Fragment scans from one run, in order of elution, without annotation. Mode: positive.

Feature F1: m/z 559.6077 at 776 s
543.329 -> 3848 / 542.353 -> 6001 / 541.344 -> 2988 / 540.357 -> 10000 / 524.331 -> 1832
518.318 -> 2539 / 514.361 -> 2256 / 500.370 -> 1730 / 485.188 -> 2299 / 471.373 -> 2444

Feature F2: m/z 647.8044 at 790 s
628.479 -> 4979 / 628.221 -> 3371 / 612.471 -> 10000 / 611.499 -> 8873 / 611.306 -> 9736
603.386 -> 6338 / 603.174 -> 3345 / 528.509 -> 7019 / 527.432 -> 3454 / 374.147 -> 6555

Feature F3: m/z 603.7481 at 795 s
584.436 -> 414 / 567.427 -> 384 / 524.390 -> 774 / 523.322 -> 2452 / 485.303 -> 416
484.342 -> 2942 / 483.327 -> 10000 / 439.256 -> 346

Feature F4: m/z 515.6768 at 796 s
497.333 -> 10000 / 479.303 -> 7305 / 456.241 -> 3269 / 442.209 -> 4297 / 435.295 -> 5269
423.397 -> 6411 / 415.241 -> 7461 / 401.178 -> 3411 / 392.303 -> 4917 / 222.897 -> 4077

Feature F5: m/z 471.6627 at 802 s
453.231 -> 10000 / 452.386 -> 5986 / 428.331 -> 3970 / 413.183 -> 3394 / 407.194 -> 4053
396.261 -> 4346 / 391.236 -> 6221 / 362.399 -> 6343 / 288.110 -> 6060 / 257.044 -> 5615

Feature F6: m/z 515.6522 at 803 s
507.206 -> 4888 / 499.440 -> 7690 / 498.322 -> 4885 / 497.304 -> 7007 / 496.311 -> 10000
471.273 -> 4033 / 457.233 -> 4087 / 435.319 -> 7744 / 395.196 -> 6880 / 240.171 -> 5596

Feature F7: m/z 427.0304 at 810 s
410.239 -> 1821 / 409.300 -> 10000 / 408.221 -> 3606 / 407.258 -> 5063 / 379.244 -> 1775
321.309 -> 1102 / 303.108 -> 1142 / 301.178 -> 1467 / 283.101 -> 2310 / 197.082 -> 1248

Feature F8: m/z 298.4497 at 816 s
280.090 -> 6304 / 279.205 -> 8979 / 268.317 -> 4419 / 261.147 -> 4097 / 229.201 -> 4160
215.115 -> 4097 / 203.084 -> 4402 / 202.147 -> 10000 / 200.959 -> 5293 / 186.178 -> 4236

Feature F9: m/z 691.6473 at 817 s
689.479 -> 1774 / 675.504 -> 569 / 674.453 -> 961 / 673.426 -> 624 / 672.419 -> 621
671.510 -> 590 / 611.282 -> 442 / 573.389 -> 357 / 572.341 -> 3203 / 571.376 -> 10000

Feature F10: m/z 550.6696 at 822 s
533.297 -> 583 / 532.503 -> 1199 / 523.481 -> 357 / 514.417 -> 403 / 301.266 -> 651
300.231 -> 1958 / 295.283 -> 2217 / 294.285 -> 10000 / 282.263 -> 1356

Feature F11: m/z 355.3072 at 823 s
337.187 -> 5371 / 309.205 -> 10000 / 295.174 -> 3608 / 257.172 -> 2416 / 256.187 -> 3997
255.152 -> 6611 / 241.178 -> 2312 / 231.113 -> 2549 / 215.153 -> 2983 / 213.097 -> 3679

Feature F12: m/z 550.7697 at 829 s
533.213 -> 2539 / 532.414 -> 1519 / 513.378 -> 1216 / 507.276 -> 2015 / 419.241 -> 1105
300.253 -> 2371 / 296.282 -> 1589 / 295.296 -> 2369 / 294.291 -> 10000 / 283.104 -> 1404

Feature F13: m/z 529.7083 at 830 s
513.392 -> 4897 / 510.345 -> 5161 / 510.144 -> 7798 / 494.966 -> 6069 / 491.306 -> 5396
487.293 -> 6284 / 485.019 -> 4868 / 484.373 -> 10000 / 301.147 -> 5068 / 239.012 -> 5063

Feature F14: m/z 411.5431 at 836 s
393.314 -> 3752 / 353.207 -> 1632 / 341.179 -> 4756 / 287.117 -> 10000 / 285.137 -> 7998
271.171 -> 1785 / 269.151 -> 3171 / 267.103 -> 1573 / 191.089 -> 1860 / 187.091 -> 1738

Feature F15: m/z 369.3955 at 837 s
351.279 -> 6348 / 324.249 -> 3813 / 323.208 -> 10000 / 309.205 -> 2322 / 269.175 -> 2211
255.105 -> 3083 / 245.143 -> 2952 / 229.153 -> 2185 / 217.172 -> 3359 / 207.158 -> 2603

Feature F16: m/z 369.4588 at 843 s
351.219 -> 8394 / 323.220 -> 10000 / 309.204 -> 4089 / 270.263 -> 6631 / 269.205 -> 5635
255.187 -> 2976 / 245.115 -> 3689 / 229.164 -> 3755 / 227.132 -> 4583 / 187.167 -> 3018

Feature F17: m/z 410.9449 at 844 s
393.238 -> 1974 / 392.242 -> 1777 / 391.265 -> 3069 / 353.267 -> 2104 / 340.210 -> 1313
339.170 -> 3989 / 285.148 -> 10000 / 283.129 -> 2695 / 267.141 -> 1581 / 189.092 -> 1696

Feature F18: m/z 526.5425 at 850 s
510.314 -> 1044 / 509.409 -> 2489 / 508.374 -> 1641 / 484.055 -> 783 / 467.354 -> 651
327.070 -> 1122 / 300.234 -> 850 / 282.205 -> 652 / 271.293 -> 1737 / 270.259 -> 10000

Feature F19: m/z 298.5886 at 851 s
279.117 -> 10000 / 262.209 -> 3379 / 261.237 -> 5229 / 256.182 -> 5273 / 255.135 -> 7031
243.178 -> 6421 / 241.991 -> 7471 / 241.234 -> 5825 / 229.178 -> 3801 / 159.053 -> 2715

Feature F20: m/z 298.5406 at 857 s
270.741 -> 1963 / 256.133 -> 8594 / 255.097 -> 10000 / 242.067 -> 2520 / 238.974 -> 1871
227.122 -> 7241 / 204.897 -> 1864 / 189.099 -> 4253 / 185.082 -> 2092 / 133.106 -> 3867

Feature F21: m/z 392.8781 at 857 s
282.063 -> 585 / 281.174 -> 2026 / 279.045 -> 5215 / 269.135 -> 620 / 267.179 -> 673
260.117 -> 672 / 167.006 -> 2773 / 150.075 -> 1243 / 148.994 -> 10000 / 113.067 -> 1012

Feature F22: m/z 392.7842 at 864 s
375.305 -> 1888 / 335.173 -> 1208 / 281.134 -> 2091 / 279.036 -> 6943 / 269.145 -> 2197
268.154 -> 6143 / 267.130 -> 1672 / 260.759 -> 1555 / 166.962 -> 1876 / 149.023 -> 10000

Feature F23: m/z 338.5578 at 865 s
322.235 -> 1946 / 321.284 -> 8750 / 304.231 -> 3110 / 303.276 -> 10000 / 254.246 -> 845
195.134 -> 818 / 163.120 -> 778 / 149.094 -> 1740 / 111.074 -> 1024 / 109.124 -> 1508

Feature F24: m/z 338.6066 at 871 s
322.360 -> 1465 / 321.311 -> 9233 / 304.308 -> 1608 / 303.245 -> 10000 / 191.189 -> 1113
149.091 -> 1132 / 135.059 -> 1570 / 121.108 -> 1310 / 111.111 -> 1464 / 109.141 -> 1389

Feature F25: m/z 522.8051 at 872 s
499.381 -> 978 / 477.304 -> 1111 / 441.172 -> 2625 / 440.110 -> 1243 / 439.180 -> 4165
395.259 -> 952 / 383.166 -> 1038 / 299.373 -> 2272 / 298.336 -> 10000 / 270.337 -> 7534

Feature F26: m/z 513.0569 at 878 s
511.240 -> 10000 / 496.429 -> 615 / 495.324 -> 2615 / 494.362 -> 1212 / 467.266 -> 1025
466.447 -> 792 / 439.280 -> 662 / 429.262 -> 495 / 327.109 -> 570 / 255.027 -> 623

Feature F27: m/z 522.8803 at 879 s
506.397 -> 2087 / 505.346 -> 3105 / 504.523 -> 2399 / 503.297 -> 1295 / 476.331 -> 1134
475.328 -> 1273 / 299.287 -> 1560 / 298.350 -> 10000 / 271.272 -> 1339 / 270.299 -> 8403

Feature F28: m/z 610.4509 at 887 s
357.040 -> 1216 / 356.010 -> 3608 / 355.009 -> 10000 / 284.944 -> 848 / 270.923 -> 437
269.910 -> 605 / 268.940 -> 1561

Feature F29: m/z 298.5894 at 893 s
288.956 -> 553 / 280.210 -> 10000 / 268.300 -> 2720 / 254.053 -> 4639 / 253.079 -> 739
252.147 -> 2279 / 242.959 -> 1399 / 112.928 -> 2188

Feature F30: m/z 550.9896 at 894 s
535.391 -> 2666 / 534.493 -> 1105 / 533.166 -> 788 / 532.304 -> 493 / 505.392 -> 635
343.106 -> 787 / 326.227 -> 517 / 298.358 -> 10000 / 296.357 -> 942 / 280.315 -> 779

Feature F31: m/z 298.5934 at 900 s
297.083 -> 1748 / 280.980 -> 326 / 254.162 -> 5425 / 252.818 -> 6934 / 251.146 -> 1433
241.178 -> 1934 / 231.178 -> 2350 / 221.267 -> 10000 / 219.116 -> 7729 / 169.147 -> 1367

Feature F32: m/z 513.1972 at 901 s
511.198 -> 10000 / 496.331 -> 579 / 495.191 -> 1292 / 469.196 -> 626 / 467.239 -> 492
466.100 -> 428 / 465.305 -> 410 / 451.359 -> 416 / 327.157 -> 1066 / 255.135 -> 921

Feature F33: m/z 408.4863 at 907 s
390.313 -> 3394 / 380.274 -> 4382 / 367.248 -> 2273 / 366.250 -> 10000 / 365.267 -> 1747
364.246 -> 3254 / 351.248 -> 2979 / 350.287 -> 9795 / 268.127 -> 2915 / 226.169 -> 3704

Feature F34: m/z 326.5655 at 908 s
317.016 -> 815 / 227.167 -> 313 / 187.225 -> 1354 / 186.222 -> 10000 / 184.063 -> 440

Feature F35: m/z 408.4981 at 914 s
391.243 -> 3386 / 390.298 -> 3120 / 380.275 -> 3110 / 366.296 -> 8291 / 364.287 -> 2388
363.241 -> 2323 / 351.299 -> 2256 / 350.263 -> 10000 / 268.156 -> 1866 / 226.152 -> 2878

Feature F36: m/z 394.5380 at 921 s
324.246 -> 649 / 323.224 -> 3650 / 322.226 -> 2908 / 282.201 -> 916 / 252.195 -> 456
135.107 -> 1290 / 134.098 -> 10000

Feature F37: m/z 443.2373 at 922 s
425.174 -> 7104 / 424.376 -> 4792 / 423.328 -> 5703 / 399.174 -> 4529 / 385.243 -> 10000
315.167 -> 7832 / 306.788 -> 4434 / 261.055 -> 5215 / 247.077 -> 5815 / 157.151 -> 6113

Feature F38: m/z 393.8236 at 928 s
375.266 -> 668 / 335.227 -> 1300 / 323.218 -> 612 / 269.151 -> 4199 / 268.123 -> 10000
267.139 -> 2200 / 251.150 -> 652 / 211.107 -> 709 / 199.084 -> 673 / 134.108 -> 600

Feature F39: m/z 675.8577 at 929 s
671.468 -> 448 / 543.304 -> 867 / 542.306 -> 2671 / 541.324 -> 10000 / 420.144 -> 1846
419.138 -> 6685 / 397.122 -> 356 / 285.060 -> 688 / 263.056 -> 943 / 257.083 -> 581

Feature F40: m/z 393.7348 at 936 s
375.292 -> 685 / 335.226 -> 1787 / 323.114 -> 768 / 269.167 -> 3516 / 268.150 -> 10000
267.145 -> 2445 / 251.202 -> 804 / 211.094 -> 1260 / 199.078 -> 822 / 134.116 -> 986

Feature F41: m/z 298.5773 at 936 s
282.343 -> 6816 / 280.084 -> 3530 / 279.147 -> 10000 / 270.272 -> 2874 / 268.272 -> 2686
256.303 -> 5332 / 242.021 -> 1522 / 194.021 -> 2053 / 171.115 -> 2467 / 140.973 -> 6201

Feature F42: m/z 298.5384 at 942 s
280.106 -> 3184 / 278.116 -> 9141 / 260.991 -> 7544 / 254.084 -> 5781 / 253.180 -> 4915
237.994 -> 6177 / 232.992 -> 5327 / 216.991 -> 3389 / 185.991 -> 10000 / 180.147 -> 5039

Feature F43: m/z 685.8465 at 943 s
683.307 -> 10000 / 682.383 -> 5498 / 681.388 -> 7534 / 680.391 -> 6641 / 665.340 -> 5044
644.488 -> 5894 / 643.271 -> 7612 / 515.431 -> 6387 / 429.124 -> 5366 / 370.255 -> 5557

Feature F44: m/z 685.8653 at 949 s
669.539 -> 2399 / 666.495 -> 3010 / 647.210 -> 2703 / 430.324 -> 3416 / 429.327 -> 3320
429.170 -> 10000 / 387.190 -> 4319 / 372.227 -> 3386 / 371.223 -> 4729 / 329.187 -> 2400

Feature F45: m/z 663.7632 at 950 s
608.247 -> 2325 / 607.314 -> 10000 / 553.371 -> 424 / 552.286 -> 3691 / 551.895 -> 535
551.276 -> 8662 / 549.280 -> 444 / 543.346 -> 660 / 496.267 -> 1707 / 495.306 -> 1921

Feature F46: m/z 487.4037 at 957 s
471.255 -> 3752 / 469.429 -> 4084 / 468.299 -> 8472 / 441.276 -> 5396 / 430.434 -> 4270
429.332 -> 8330 / 427.289 -> 3572 / 305.087 -> 10000 / 264.127 -> 6074 / 175.196 -> 4680

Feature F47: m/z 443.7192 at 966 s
427.308 -> 10000 / 399.204 -> 8203 / 389.385 -> 2078 / 385.285 -> 4888 / 383.312 -> 2469
357.175 -> 2109 / 302.081 -> 2140 / 261.043 -> 5352 / 175.041 -> 2028 / 141.087 -> 2271

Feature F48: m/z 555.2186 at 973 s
539.274 -> 6812 / 537.390 -> 10000 / 536.536 -> 8955 / 511.254 -> 3350 / 471.250 -> 5591
371.093 -> 6235 / 327.180 -> 5376 / 313.160 -> 4849 / 310.317 -> 3406 / 298.214 -> 3450

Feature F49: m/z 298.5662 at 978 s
296.272 -> 5371 / 282.209 -> 3928 / 281.000 -> 1821 / 280.178 -> 10000 / 271.335 -> 6069
270.245 -> 3689 / 268.216 -> 3606 / 244.241 -> 8911 / 230.084 -> 4810 / 194.993 -> 8276

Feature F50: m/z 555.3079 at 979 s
551.334 -> 4888 / 539.308 -> 3279 / 537.364 -> 8423 / 536.496 -> 10000 / 509.357 -> 4055
371.179 -> 5542 / 327.194 -> 4602 / 313.141 -> 3745 / 298.294 -> 5083 / 283.258 -> 3643

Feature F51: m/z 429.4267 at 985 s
427.323 -> 1407 / 411.349 -> 1450 / 383.160 -> 740 / 372.190 -> 924 / 371.195 -> 2512
358.836 -> 667 / 343.007 -> 765 / 312.265 -> 1849 / 311.290 -> 10000 / 309.289 -> 4199

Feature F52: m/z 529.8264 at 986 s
512.271 -> 2522 / 511.367 -> 10000 / 483.261 -> 1595 / 481.368 -> 1968 / 473.266 -> 2205
463.005 -> 2123 / 349.131 -> 3037 / 336.232 -> 2155 / 315.263 -> 2177 / 295.045 -> 1715

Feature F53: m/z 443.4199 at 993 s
441.282 -> 2761 / 427.270 -> 3726 / 425.217 -> 4885 / 424.352 -> 5400 / 387.148 -> 3831
386.313 -> 2457 / 385.191 -> 7646 / 311.310 -> 3618 / 306.835 -> 2554 / 261.051 -> 10000

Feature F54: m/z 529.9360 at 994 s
513.300 -> 9741 / 512.502 -> 5312 / 511.320 -> 5566 / 510.350 -> 6743 / 485.364 -> 5269
483.283 -> 6709 / 482.328 -> 5249 / 473.444 -> 8169 / 443.150 -> 10000 / 349.144 -> 8018

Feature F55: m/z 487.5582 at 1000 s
470.363 -> 6528 / 469.346 -> 7368 / 468.323 -> 7461 / 441.039 -> 4316 / 429.350 -> 10000
405.056 -> 3459 / 315.171 -> 4583 / 305.143 -> 9038 / 265.198 -> 5044 / 264.094 -> 5918

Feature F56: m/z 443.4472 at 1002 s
425.160 -> 3833 / 399.243 -> 4177 / 398.906 -> 4248 / 385.263 -> 10000 / 357.126 -> 5298
315.086 -> 4661 / 311.227 -> 4189 / 275.087 -> 3823 / 261.070 -> 8003 / 205.158 -> 4814

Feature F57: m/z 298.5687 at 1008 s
281.081 -> 576 / 268.328 -> 10000 / 261.148 -> 5820 / 253.115 -> 990 / 251.142 -> 826
171.021 -> 917 / 162.991 -> 5776 / 126.052 -> 448

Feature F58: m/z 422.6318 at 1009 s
377.292 -> 839 / 351.287 -> 454 / 350.257 -> 877 / 338.288 -> 701 / 337.235 -> 2815
336.272 -> 10000 / 322.188 -> 796 / 195.066 -> 576 / 148.085 -> 1511 / 134.119 -> 1556

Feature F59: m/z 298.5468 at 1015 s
289.553 -> 10000 / 270.396 -> 1812 / 269.209 -> 2683 / 159.053 -> 2510

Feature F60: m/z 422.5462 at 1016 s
377.255 -> 722 / 351.279 -> 760 / 350.319 -> 1125 / 337.217 -> 3267 / 336.264 -> 10000
322.192 -> 1217 / 321.118 -> 689 / 195.074 -> 605 / 148.108 -> 881 / 134.086 -> 966

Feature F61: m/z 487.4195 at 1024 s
485.262 -> 10000 / 471.399 -> 5132 / 468.088 -> 2834 / 443.257 -> 3481 / 441.209 -> 5889
429.194 -> 2908 / 418.767 -> 3010 / 329.226 -> 2656 / 305.108 -> 7671 / 191.124 -> 2769

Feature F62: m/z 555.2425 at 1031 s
539.344 -> 6475 / 538.379 -> 5986 / 537.410 -> 10000 / 536.450 -> 6401 / 511.219 -> 5811
509.261 -> 4365 / 495.359 -> 2065 / 371.137 -> 4375 / 327.120 -> 5068 / 301.028 -> 2065

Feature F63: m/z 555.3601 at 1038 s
539.287 -> 6958 / 538.379 -> 4324 / 537.374 -> 10000 / 536.378 -> 5063 / 511.187 -> 6807
471.178 -> 5239 / 371.168 -> 9829 / 327.122 -> 5015 / 313.157 -> 4355 / 283.236 -> 3967

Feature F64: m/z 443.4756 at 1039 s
427.200 -> 4138 / 400.290 -> 3936 / 399.155 -> 10000 / 397.264 -> 5488 / 385.177 -> 8076
357.096 -> 7852 / 311.237 -> 3516 / 306.786 -> 4341 / 261.138 -> 6094 / 189.006 -> 3447

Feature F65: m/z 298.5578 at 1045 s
279.178 -> 5078 / 268.258 -> 7480 / 253.053 -> 8130 / 238.866 -> 5957 / 181.116 -> 2418
171.083 -> 1685 / 126.147 -> 10000

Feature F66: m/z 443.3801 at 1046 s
425.303 -> 5610 / 399.097 -> 8486 / 397.267 -> 5176 / 389.329 -> 3452 / 385.366 -> 4202
358.076 -> 3396 / 357.138 -> 10000 / 306.831 -> 9189 / 275.724 -> 6445 / 261.127 -> 9956

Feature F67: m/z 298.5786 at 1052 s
280.272 -> 10000 / 268.292 -> 9170 / 254.866 -> 6040 / 254.085 -> 5996 / 252.740 -> 2335
231.021 -> 1489

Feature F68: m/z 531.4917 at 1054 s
529.361 -> 5713 / 515.575 -> 3877 / 515.331 -> 5127 / 514.540 -> 10000 / 512.443 -> 7339
485.243 -> 3989 / 473.426 -> 5854 / 359.147 -> 3711 / 349.097 -> 4253 / 277.123 -> 4001

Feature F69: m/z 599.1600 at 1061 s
596.991 -> 10000 / 582.330 -> 4372 / 581.452 -> 3532 / 581.270 -> 7947 / 580.397 -> 4827
579.567 -> 3173 / 555.230 -> 6439 / 553.189 -> 3367 / 552.430 -> 3804 / 415.224 -> 5066

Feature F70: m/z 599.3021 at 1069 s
591.355 -> 5264 / 582.408 -> 10000 / 581.274 -> 3055 / 580.334 -> 4271 / 579.650 -> 2941
579.198 -> 3508 / 562.402 -> 2958 / 555.214 -> 6006 / 552.209 -> 3432 / 415.136 -> 3737

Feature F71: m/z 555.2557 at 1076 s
539.306 -> 2517 / 538.208 -> 1061 / 537.431 -> 4658 / 536.606 -> 1088 / 536.409 -> 10000
514.091 -> 1243 / 513.135 -> 3201 / 512.120 -> 970 / 511.204 -> 1581 / 331.069 -> 959

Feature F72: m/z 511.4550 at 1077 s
495.259 -> 4331 / 494.467 -> 1981 / 493.934 -> 1937 / 487.377 -> 2169 / 467.251 -> 2639
433.276 -> 2476 / 432.143 -> 3271 / 431.185 -> 10000 / 327.157 -> 2708 / 283.240 -> 2561

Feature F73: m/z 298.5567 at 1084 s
281.147 -> 2686 / 280.136 -> 6772 / 275.973 -> 8496 / 271.303 -> 4446 / 263.084 -> 3186
250.990 -> 3535 / 227.116 -> 4670 / 198.952 -> 3901 / 197.803 -> 10000 / 186.117 -> 4028

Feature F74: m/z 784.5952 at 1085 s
782.613 -> 4917 / 770.022 -> 6006 / 765.937 -> 6343 / 765.646 -> 10000 / 764.569 -> 9878
759.985 -> 5698 / 746.343 -> 4783 / 742.421 -> 4736 / 741.964 -> 7900 / 444.428 -> 6396

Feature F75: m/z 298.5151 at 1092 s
295.741 -> 5347 / 281.048 -> 8828 / 279.145 -> 10000 / 273.773 -> 6948 / 251.859 -> 5728
234.803 -> 4744 / 233.991 -> 5952 / 200.010 -> 6216 / 195.048 -> 5254 / 133.053 -> 3918

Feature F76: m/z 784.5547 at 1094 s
765.882 -> 6284 / 765.580 -> 10000 / 764.536 -> 6108 / 763.960 -> 4697 / 762.383 -> 5273
738.531 -> 7373 / 722.473 -> 9004 / 687.210 -> 4783 / 653.179 -> 4761 / 512.055 -> 5146

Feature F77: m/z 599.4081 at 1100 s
582.422 -> 6757 / 581.542 -> 7674 / 581.243 -> 4499 / 580.744 -> 4220 / 580.230 -> 8840
578.116 -> 4699 / 555.276 -> 10000 / 552.577 -> 5344 / 529.108 -> 4162 / 405.185 -> 4696

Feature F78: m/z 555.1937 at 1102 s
553.147 -> 6831 / 537.017 -> 7002 / 511.224 -> 8921 / 476.116 -> 5400 / 475.277 -> 4412
475.084 -> 5381 / 474.346 -> 7354 / 467.167 -> 5591 / 455.124 -> 7534 / 371.216 -> 10000

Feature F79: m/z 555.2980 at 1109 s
538.188 -> 7026 / 537.579 -> 5986 / 519.208 -> 7778 / 509.700 -> 6592 / 485.304 -> 8218
477.221 -> 6714 / 475.264 -> 9434 / 474.312 -> 8857 / 455.174 -> 10000 / 362.809 -> 7749

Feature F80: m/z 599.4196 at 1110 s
582.570 -> 4328 / 581.498 -> 2922 / 581.210 -> 2504 / 579.023 -> 3043 / 555.164 -> 10000
552.793 -> 2623 / 552.225 -> 2612 / 551.766 -> 2925 / 538.171 -> 4690 / 493.258 -> 3184

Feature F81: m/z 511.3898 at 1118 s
507.059 -> 6372 / 506.095 -> 6133 / 492.122 -> 8442 / 491.583 -> 9551 / 491.097 -> 8320
490.677 -> 10000 / 485.095 -> 6792 / 474.462 -> 7227 / 471.097 -> 6836 / 435.030 -> 7334

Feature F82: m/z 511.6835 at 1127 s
502.396 -> 5939 / 493.715 -> 5921 / 492.106 -> 6638 / 489.076 -> 7082 / 485.658 -> 10000
484.469 -> 5836 / 473.459 -> 5796 / 467.035 -> 5617 / 452.918 -> 5967 / 413.223 -> 5714

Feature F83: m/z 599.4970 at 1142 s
591.772 -> 5372 / 576.068 -> 5128 / 575.419 -> 8470 / 574.649 -> 9896 / 562.902 -> 7197
556.228 -> 7142 / 555.150 -> 10000 / 553.016 -> 5286 / 551.934 -> 5411 / 539.535 -> 6039

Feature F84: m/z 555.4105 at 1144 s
547.741 -> 10000 / 544.273 -> 4900 / 531.466 -> 6621 / 531.301 -> 7158 / 524.744 -> 7129
515.690 -> 6504 / 507.678 -> 7212 / 493.200 -> 8066 / 465.242 -> 9390 / 316.304 -> 7407

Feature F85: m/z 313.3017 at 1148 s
295.135 -> 8525 / 289.860 -> 5981 / 269.992 -> 8081 / 267.160 -> 10000 / 258.243 -> 7964
257.207 -> 5869 / 239.114 -> 6533 / 212.068 -> 5854 / 173.164 -> 8623 / 123.061 -> 9780

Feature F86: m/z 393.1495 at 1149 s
375.271 -> 2754 / 363.133 -> 2766 / 322.241 -> 2693 / 309.177 -> 2156 / 279.204 -> 3306
269.153 -> 4502 / 268.121 -> 10000 / 267.233 -> 3142 / 166.884 -> 2209 / 149.010 -> 3208

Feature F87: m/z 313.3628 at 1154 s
296.359 -> 4324 / 295.197 -> 10000 / 294.115 -> 3008 / 285.897 -> 2751 / 253.897 -> 3196
220.960 -> 2834 / 215.161 -> 3398 / 146.147 -> 3413 / 123.045 -> 6509 / 111.087 -> 2742

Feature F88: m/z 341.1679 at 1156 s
324.269 -> 5728 / 323.334 -> 6382 / 310.772 -> 4888 / 285.220 -> 6719 / 265.334 -> 10000
151.094 -> 4070 / 137.060 -> 3948 / 132.977 -> 7168 / 109.045 -> 5151 / 107.084 -> 4390

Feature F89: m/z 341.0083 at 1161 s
338.928 -> 4834 / 325.929 -> 5186 / 324.812 -> 5195 / 324.084 -> 6133 / 319.959 -> 7656
317.948 -> 6519 / 283.116 -> 5874 / 281.147 -> 5176 / 229.973 -> 10000 / 147.053 -> 6870

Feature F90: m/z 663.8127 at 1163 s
659.052 -> 1522 / 655.023 -> 1417 / 641.814 -> 3513 / 608.277 -> 3948 / 607.375 -> 9771
552.375 -> 1499 / 551.232 -> 10000 / 497.211 -> 1462 / 496.208 -> 2930 / 495.260 -> 4807

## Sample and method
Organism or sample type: Fungi
Acquired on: amaZon X
Preparation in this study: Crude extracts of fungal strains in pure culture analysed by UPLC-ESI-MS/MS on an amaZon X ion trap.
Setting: root endosphere isolate
Method: UPLC-ESI-MS/MS, amaZon X
Material: crude extract of pure fungal culture
Dataset: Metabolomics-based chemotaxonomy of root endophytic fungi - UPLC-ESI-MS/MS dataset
